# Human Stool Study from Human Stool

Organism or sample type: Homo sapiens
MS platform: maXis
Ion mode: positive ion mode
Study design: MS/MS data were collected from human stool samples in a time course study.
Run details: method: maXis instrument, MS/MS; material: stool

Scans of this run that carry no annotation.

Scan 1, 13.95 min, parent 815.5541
117.090 20
157.104 12
157.117 16
175.132 23
186.122 21
215.143 7
233.172 13
244.162 11
313.195 16
331.207 13
371.238 10
389.249 28
390.248 8
447.288 39
448.294 12
487.319 7
505.330 36
506.336 12
563.371 39
564.375 11
621.411 34
622.414 19
679.453 30
680.459 13
737.494 17
795.540 18
796.536 8
815.554 999

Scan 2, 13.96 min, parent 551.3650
117.089 89
157.104 47
174.074 76
175.073 55
191.017 49
331.193 62
351.228 49
380.239 68
389.248 104
410.267 47
437.773 52
439.288 66
447.286 122
461.176 48
467.794 47
505.331 113
506.316 55
532.269 54
551.364 999

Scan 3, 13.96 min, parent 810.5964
117.090 632
157.102 465
157.121 456
175.132 523
177.116 140
186.122 719
215.145 266
233.173 482
244.165 238
273.186 211
291.214 150
313.196 269
331.206 253
371.236 258
389.248 824
429.277 147
447.289 999
448.293 184
505.330 878
506.335 231
561.359 142
563.371 815
564.377 258
621.411 795
622.414 247
679.453 490
737.496 457
795.533 289

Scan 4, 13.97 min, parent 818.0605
815.554 999
816.056 857
816.556 470

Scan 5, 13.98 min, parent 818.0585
815.046 21
815.555 999
816.057 908
816.557 562
818.058 26

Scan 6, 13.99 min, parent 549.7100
115.074 571
165.117 630
174.067 579
175.140 638
186.122 604
203.089 814
235.160 697
263.152 537
331.208 848
351.218 546
371.229 839
380.239 856
389.241 663
408.751 546
409.776 571
447.283 839
458.295 537
467.299 831
494.348 596
496.826 571
504.319 554
505.327 999
506.330 714
546.478 881
548.031 789

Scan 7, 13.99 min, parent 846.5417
118.096 77
157.107 91
175.136 89
177.120 74
179.070 196
193.072 98
233.173 120
246.133 74
429.274 75
433.210 85
439.763 83
487.316 122
488.334 104
505.334 243
505.422 83
506.333 95
507.964 79
509.273 95
621.406 127
679.473 99
778.040 81
778.519 147
815.551 771
816.051 574
816.551 321
817.061 120
844.566 226
846.546 999

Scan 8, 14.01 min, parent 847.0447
108.085 57
117.113 52
121.028 106
179.068 99
186.121 113
215.133 66
229.110 55
235.160 62
279.139 58
291.233 53
371.213 60
447.285 55
488.330 58
505.319 81
506.341 156
546.369 57
563.365 64
679.441 57
778.527 75
814.802 57
815.544 320
816.049 235
816.543 225
818.079 73
844.573 206
844.682 54
845.081 285
847.048 999

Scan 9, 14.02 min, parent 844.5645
99.078 222
121.029 380
157.120 228
175.136 273
179.069 554
180.066 156
186.119 275
291.213 142
304.165 251
331.201 218
331.238 142
389.248 384
447.281 360
448.285 156
469.352 160
505.334 208
545.356 224
563.375 265
621.398 202
625.354 164
742.471 140
777.537 162
778.037 172
799.498 154
815.552 625
816.048 394
816.558 148
844.572 999

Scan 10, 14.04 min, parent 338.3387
86.972 88
95.083 111
96.088 73
100.074 101
100.112 81
107.083 87
108.095 83
114.089 90
129.035 77
139.110 90
153.123 78
155.140 84
158.968 100
164.920 91
172.082 84
186.147 88
197.187 81
216.182 95
228.100 77
229.079 87
251.101 87
282.213 94
284.298 87
296.296 90
320.260 101
321.314 111
336.329 100
338.339 999

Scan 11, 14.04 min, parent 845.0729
117.090 155
157.103 128
157.121 93
175.128 143
179.070 210
186.122 87
206.134 77
235.148 80
273.180 115
313.194 102
332.215 101
371.233 105
389.245 98
448.297 127
503.326 76
505.330 100
545.357 92
563.366 243
577.155 76
679.456 122
680.471 82
780.437 81
795.530 168
815.546 83
815.591 140
816.053 201
816.550 126
845.075 999

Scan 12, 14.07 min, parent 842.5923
115.075 391
116.076 398
117.090 549
175.131 933
186.120 408
215.139 444
244.162 335
293.201 450
302.706 325
331.208 329
371.229 315
371.268 368
389.245 963
445.279 339
447.283 706
448.282 450
487.321 319
505.328 703
506.329 483
545.364 322
563.375 855
564.369 414
621.418 999
679.453 532
737.503 628
795.534 391
795.584 345
796.559 315

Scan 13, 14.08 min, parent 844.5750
157.103 35
157.120 43
175.134 31
186.120 51
206.138 30
215.142 31
233.174 48
244.163 27
273.175 22
313.195 23
331.209 25
389.247 85
390.251 35
429.278 34
447.288 82
448.293 27
505.329 60
545.388 23
563.372 38
564.372 22
621.415 57
622.410 34
679.464 31
736.474 23
737.489 54
795.543 27
816.049 22
844.571 999

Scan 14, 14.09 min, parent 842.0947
157.101 338
157.121 374
175.131 553
177.121 228
186.124 501
206.137 318
215.143 335
233.172 295
244.159 345
255.162 252
313.198 391
331.210 187
349.245 208
371.240 223
389.252 446
390.255 254
447.287 896
448.294 254
503.313 258
505.330 747
506.327 424
563.368 525
621.409 999
622.408 230
679.453 498
680.462 204
737.494 288
795.528 419

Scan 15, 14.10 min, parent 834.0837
115.072 260
117.089 772
157.103 296
157.121 398
175.132 632
186.122 637
197.115 197
215.136 232
233.173 556
255.156 232
291.219 204
371.236 282
389.249 890
390.253 324
447.288 999
503.317 364
505.328 874
506.331 204
563.371 982
621.414 693
677.437 253
679.455 468
680.446 298
719.477 196
737.492 419
738.506 274
793.500 215
795.534 497

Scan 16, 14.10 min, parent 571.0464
117.089 147
118.092 80
126.000 96
255.155 77
269.216 82
318.154 109
343.136 77
380.245 93
380.751 85
409.257 161
432.218 92
438.282 109
445.258 90
447.289 114
505.326 131
526.379 88
562.334 79
563.374 92
569.042 81
569.306 128
571.048 999

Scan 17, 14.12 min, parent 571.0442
105.075 77
131.091 70
155.080 74
174.083 67
175.062 67
215.146 107
247.198 135
261.127 73
313.192 69
331.210 74
342.223 78
371.243 77
380.742 122
389.242 79
390.244 77
400.243 94
407.240 72
429.270 143
447.285 83
467.804 80
493.251 87
503.310 87
505.327 147
556.180 79
563.353 90
565.670 74
569.273 92
571.045 999

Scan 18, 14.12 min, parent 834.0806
108.085 172
115.073 195
117.090 412
157.102 455
157.120 315
175.132 434
176.135 151
186.123 407
215.144 222
233.175 418
313.193 169
331.204 274
389.249 507
390.250 152
447.288 999
448.293 378
505.330 773
506.338 309
563.367 432
564.370 182
621.409 546
622.412 207
679.454 403
680.452 238
736.472 158
737.493 276
738.491 156
795.533 339

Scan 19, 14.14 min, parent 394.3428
134.095 146
135.099 16
282.218 6
322.249 27
323.256 30
324.260 8
394.343 999

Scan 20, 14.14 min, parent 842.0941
117.089 660
157.103 379
157.120 316
175.131 939
186.123 517
206.136 229
215.143 504
233.171 484
244.164 205
273.182 307
291.212 251
313.194 311
331.206 365
389.248 660
447.288 999
448.288 286
505.327 894
506.331 249
563.370 737
564.373 250
621.409 914
622.411 430
679.449 601
680.455 270
737.493 560
738.502 321
795.532 466
796.541 188

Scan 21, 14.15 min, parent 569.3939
117.090 333
175.070 479
233.173 371
255.155 368
331.207 410
332.198 337
351.222 467
371.244 425
380.248 413
380.777 325
389.247 999
409.264 884
429.274 356
437.262 448
445.272 402
447.290 655
448.283 410
449.291 364
467.302 659
467.797 337
496.310 368
503.313 421
505.329 670
524.491 379
563.363 651

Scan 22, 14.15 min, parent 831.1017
108.084 238
115.073 223
117.090 626
157.105 206
157.122 492
175.131 889
186.122 729
233.173 550
244.164 269
273.182 197
291.212 414
313.194 350
331.206 259
389.247 999
429.279 208
445.268 226
447.289 806
448.292 290
505.327 672
506.331 217
563.368 753
564.375 268
621.418 583
622.420 278
679.454 766
680.452 188
737.494 674
795.535 353

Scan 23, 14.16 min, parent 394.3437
94.062 5
134.095 215
135.098 21
281.207 5
282.214 6
322.249 31
323.258 53
324.261 18
394.344 999

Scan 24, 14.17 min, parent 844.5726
117.090 22
157.100 15
157.120 23
175.131 26
186.122 29
215.143 12
233.174 19
244.161 17
291.216 9
331.206 17
371.240 9
389.247 36
447.287 50
448.288 14
503.314 8
505.329 50
506.334 15
561.349 8
563.372 39
564.374 16
621.412 45
622.411 15
679.454 37
680.461 14
737.490 24
795.539 19
796.541 17
844.573 999

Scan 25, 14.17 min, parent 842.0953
117.089 719
157.103 444
157.121 416
175.131 659
186.122 697
215.144 558
233.173 700
235.158 209
244.163 221
273.186 215
313.197 335
331.207 264
389.247 839
390.251 290
445.269 221
447.289 890
448.292 291
505.329 901
563.370 999
564.371 367
621.411 936
622.418 430
677.443 211
679.456 832
680.452 401
737.490 757
738.496 352
795.535 573

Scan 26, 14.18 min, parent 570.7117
117.091 24
157.102 30
159.129 18
175.130 24
290.145 26
307.087 19
313.200 27
331.206 31
342.208 26
371.240 24
380.243 39
380.744 36
389.246 57
390.254 28
438.281 34
447.283 70
467.301 24
496.327 41
503.304 19
505.327 50
563.371 36
564.371 19
566.328 19
570.710 999

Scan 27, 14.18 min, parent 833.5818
115.073 216
117.090 829
157.102 326
157.120 473
175.130 818
177.115 170
186.123 503
215.149 168
233.172 429
255.156 168
313.193 260
331.204 376
371.234 296
389.247 765
390.250 259
447.287 999
448.292 262
503.309 213
505.327 742
506.333 344
563.371 613
621.410 667
622.417 245
679.453 774
680.456 202
737.494 554
738.495 201
795.530 335

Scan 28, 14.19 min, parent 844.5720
117.089 27
157.100 18
157.119 19
175.131 24
186.120 33
215.141 20
233.172 17
244.162 12
302.205 14
313.195 10
331.208 10
389.247 45
390.253 12
447.287 54
448.291 10
505.328 50
506.331 17
563.370 54
564.371 18
621.409 39
622.415 14
679.452 34
680.452 19
737.492 24
738.493 17
795.539 21
796.539 11
844.572 999

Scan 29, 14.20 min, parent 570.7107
233.174 50
314.201 20
331.206 34
351.276 22
380.242 21
389.244 24
400.768 21
409.268 24
409.762 22
437.260 20
438.280 21
438.780 29
447.291 56
448.299 20
505.330 33
506.322 25
524.464 20
525.345 40
553.871 32
563.368 34
565.396 19
568.624 20
570.709 999

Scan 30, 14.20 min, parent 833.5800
115.074 245
117.089 999
157.101 366
157.120 417
175.131 745
186.123 669
215.145 259
233.172 499
313.192 270
331.206 435
389.246 722
390.249 197
445.267 197
447.288 922
448.289 242
503.312 236
505.328 888
506.330 325
561.352 191
563.369 795
564.372 225
619.390 233
621.407 678
622.414 207
679.446 513
737.491 400
738.500 329
795.527 362

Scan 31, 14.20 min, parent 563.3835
117.091 271
157.104 370
175.131 570
186.121 260
197.112 219
233.173 239
313.192 466
331.204 236
351.223 204
371.236 275
380.245 438
380.746 238
389.248 999
409.264 426
409.765 242
429.276 445
438.282 567
447.287 888
448.297 282
466.297 200
467.299 429
467.804 239
496.337 238
496.822 295
503.315 193
506.329 230
545.365 314
554.370 276

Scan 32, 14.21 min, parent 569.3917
117.089 405
175.131 306
186.136 272
233.163 255
313.197 589
331.209 354
342.220 331
351.220 275
371.239 291
380.244 512
381.243 317
389.247 999
390.238 258
438.284 439
447.287 645
467.295 328
479.830 238
505.325 368
563.355 362
564.369 495
565.373 266

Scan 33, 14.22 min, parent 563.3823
117.089 221
175.132 391
255.153 213
313.195 355
322.199 226
331.205 321
351.219 328
371.236 611
380.240 526
380.743 291
389.248 776
390.253 220
409.262 657
409.768 418
429.276 334
437.275 189
438.280 484
438.779 294
447.288 999
448.286 296
467.299 255
467.804 270
496.324 235
503.304 288
505.324 461
525.337 302
554.373 189
563.375 487

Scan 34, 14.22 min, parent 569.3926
154.052 215
157.106 295
175.131 232
175.162 204
255.153 274
261.137 208
285.292 222
313.197 346
322.201 292
331.206 440
342.219 229
351.727 344
380.243 491
389.246 440
390.253 236
409.260 269
430.273 276
437.265 276
445.264 213
447.285 999
495.827 213
500.815 208
505.326 388
525.340 211
531.891 208
551.959 218
561.354 246
563.377 349

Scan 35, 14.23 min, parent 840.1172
99.078 195
115.075 351
117.090 596
157.101 230
157.120 494
175.130 795
186.122 607
206.137 259
215.145 346
233.172 368
244.162 335
273.185 244
291.212 238
313.194 341
331.207 338
389.245 602
447.287 999
448.291 328
505.327 783
506.335 215
563.369 744
564.370 228
621.411 755
622.408 262
679.448 712
737.495 668
738.495 276
795.529 456

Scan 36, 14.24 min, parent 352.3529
156.137 31
159.131 31
165.160 33
167.099 27
170.986 41
186.225 40
194.061 30
198.184 26
203.100 24
204.104 33
215.131 31
216.922 24
221.229 23
226.268 31
249.283 23
254.140 26
277.120 25
284.274 45
284.295 45
287.166 30
292.166 39
308.286 24
313.213 31
318.395 28
333.128 31
333.152 70
334.149 24
352.353 999

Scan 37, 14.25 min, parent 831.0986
117.088 889
157.102 411
157.119 805
175.131 999
186.123 582
197.115 250
215.136 262
233.172 787
264.184 233
291.216 222
313.195 506
331.207 451
371.237 653
389.244 888
429.278 291
447.288 802
505.328 755
561.355 250
563.370 754
564.372 220
621.406 772
622.411 336
677.431 247
679.451 741
680.465 235
737.489 555
738.492 270
795.529 485

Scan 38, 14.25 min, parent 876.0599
58.059 123
117.089 165
122.033 80
157.116 101
179.065 128
186.119 83
206.133 88
233.170 79
246.130 96
273.702 79
313.188 143
349.252 81
389.244 154
568.325 101
622.398 87
683.416 81
800.063 91
806.533 99
807.050 114
844.565 766
844.681 85
845.070 205
845.563 328
845.987 88
846.082 146
873.604 154
874.096 231
876.061 999

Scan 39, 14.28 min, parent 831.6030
117.088 892
133.082 184
157.100 398
157.121 549
175.131 490
186.123 472
233.170 670
291.213 240
331.205 339
389.247 825
445.276 194
447.289 999
448.293 285
487.316 216
503.311 250
505.327 702
506.333 212
545.363 242
563.370 466
564.372 285
603.411 270
621.409 593
622.399 254
679.444 737
680.455 329
737.483 630
738.501 303
795.528 470

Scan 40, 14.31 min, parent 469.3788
124.148 130
150.137 88
153.064 120
171.116 109
174.127 84
179.135 91
181.045 100
201.051 81
202.123 102
237.154 91
243.043 95
243.120 98
244.094 91
255.221 111
297.185 107
331.020 113
333.008 86
339.183 116
384.154 84
400.023 116
403.157 84
405.148 98
411.365 83
449.232 90
467.232 95
467.417 167
467.533 118
469.380 999

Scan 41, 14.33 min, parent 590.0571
115.076 88
135.978 94
155.107 82
175.069 102
183.065 82
220.154 105
224.165 86
232.127 88
273.163 85
302.696 103
307.142 88
313.196 151
351.723 97
355.378 111
380.260 128
383.461 83
409.750 82
438.286 96
447.290 99
458.305 103
497.314 97
515.538 83
571.027 100
573.543 82
583.372 97
587.392 150
588.338 86
590.052 999

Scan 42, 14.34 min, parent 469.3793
97.102 83
119.085 83
160.107 130
163.142 90
166.934 125
169.000 103
169.026 118
171.985 132
217.191 92
233.079 90
243.086 92
249.208 89
285.964 110
289.046 96
333.124 87
343.201 98
352.372 109
361.146 85
376.074 134
378.193 94
395.231 136
403.225 116
404.232 101
449.192 116
451.197 85
466.345 100
466.503 174
469.379 999

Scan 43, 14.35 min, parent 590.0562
117.091 66
153.108 72
174.072 75
175.128 155
176.136 60
188.999 95
215.134 64
271.139 61
278.282 66
301.154 121
342.715 65
343.215 87
351.715 62
369.198 75
371.240 99
376.266 71
380.741 90
389.240 190
390.258 70
408.768 76
447.354 62
467.304 61
503.303 77
524.175 68
553.359 61
563.371 83
570.520 63
590.057 999

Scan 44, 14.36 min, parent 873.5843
99.075 37
101.076 39
108.089 39
117.086 41
157.120 37
235.156 54
244.156 36
302.236 37
313.192 40
331.207 46
369.247 36
388.232 36
389.248 43
445.259 47
447.282 100
448.314 52
505.330 113
563.365 70
564.384 62
621.400 49
679.453 91
737.484 56
795.523 50
795.556 71
845.071 69
853.587 54
854.573 43
873.585 999

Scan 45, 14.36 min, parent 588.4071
117.088 518
157.118 525
197.119 467
215.145 460
269.195 453
272.168 431
331.200 589
337.239 446
351.232 654
351.715 446
359.172 496
371.231 597
372.238 460
389.245 848
409.254 791
429.289 783
437.282 518
438.290 503
447.284 575
448.277 999
466.984 582
467.313 740
467.788 611
495.812 439
505.332 647
529.381 439
554.856 460
563.353 604

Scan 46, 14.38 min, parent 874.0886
117.086 33
157.100 39
175.130 31
186.123 37
235.148 23
273.203 27
371.229 31
389.244 51
390.253 23
429.277 47
447.290 51
505.331 30
563.366 42
565.379 23
621.414 37
622.419 23
679.447 43
680.444 27
737.494 40
738.487 23
795.530 36
796.537 27
853.561 41
854.572 55
866.802 25
872.142 22
872.581 56
874.089 999

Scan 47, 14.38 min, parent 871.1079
115.073 391
117.088 653
157.118 765
175.132 637
186.123 330
206.136 288
215.142 493
233.172 596
244.167 403
273.203 282
291.218 397
302.196 250
313.191 426
371.235 279
389.245 951
447.287 999
505.325 794
561.341 288
563.363 666
564.372 906
621.410 413
622.413 272
677.432 266
679.402 266
679.451 621
738.496 256
795.536 429
853.579 359

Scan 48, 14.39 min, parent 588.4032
193.142 473
313.190 549
322.701 830
331.203 602
342.722 614
351.222 999
389.240 759
390.252 555
409.258 894
409.762 520
438.283 905
438.787 678
447.287 929
448.298 456
467.810 654
487.296 514
496.820 473
505.331 508
508.054 467
510.998 502
546.460 532
554.352 654
563.374 742
564.379 491
584.895 485

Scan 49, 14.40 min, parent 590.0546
117.088 16
175.129 21
186.117 22
313.195 16
322.191 21
329.180 17
331.206 25
351.212 28
371.227 29
379.224 16
380.234 32
380.746 31
389.241 38
390.245 20
391.255 19
408.249 19
409.259 18
409.768 16
438.278 37
447.285 52
467.299 17
495.829 20
505.324 46
561.361 18
563.365 45
584.427 15
590.055 999

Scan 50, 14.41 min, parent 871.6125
108.084 263
117.089 222
157.100 407
175.132 560
186.120 346
206.134 256
215.139 224
233.171 299
291.213 368
313.194 250
389.246 446
447.285 635
448.286 263
505.323 429
506.336 305
508.337 270
561.351 224
563.363 999
564.379 224
621.406 806
622.406 293
679.446 688
680.442 311
737.485 586
795.533 507
796.528 256
853.569 307
854.620 256

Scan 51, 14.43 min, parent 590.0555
117.090 22
157.099 24
175.130 30
176.132 15
215.137 19
331.196 31
351.216 22
351.724 15
371.235 28
380.736 15
389.243 40
409.257 20
429.271 14
438.273 17
447.285 27
448.287 15
496.328 26
505.327 29
506.325 17
507.338 15
525.346 18
525.844 16
563.361 19
588.448 15
590.054 999
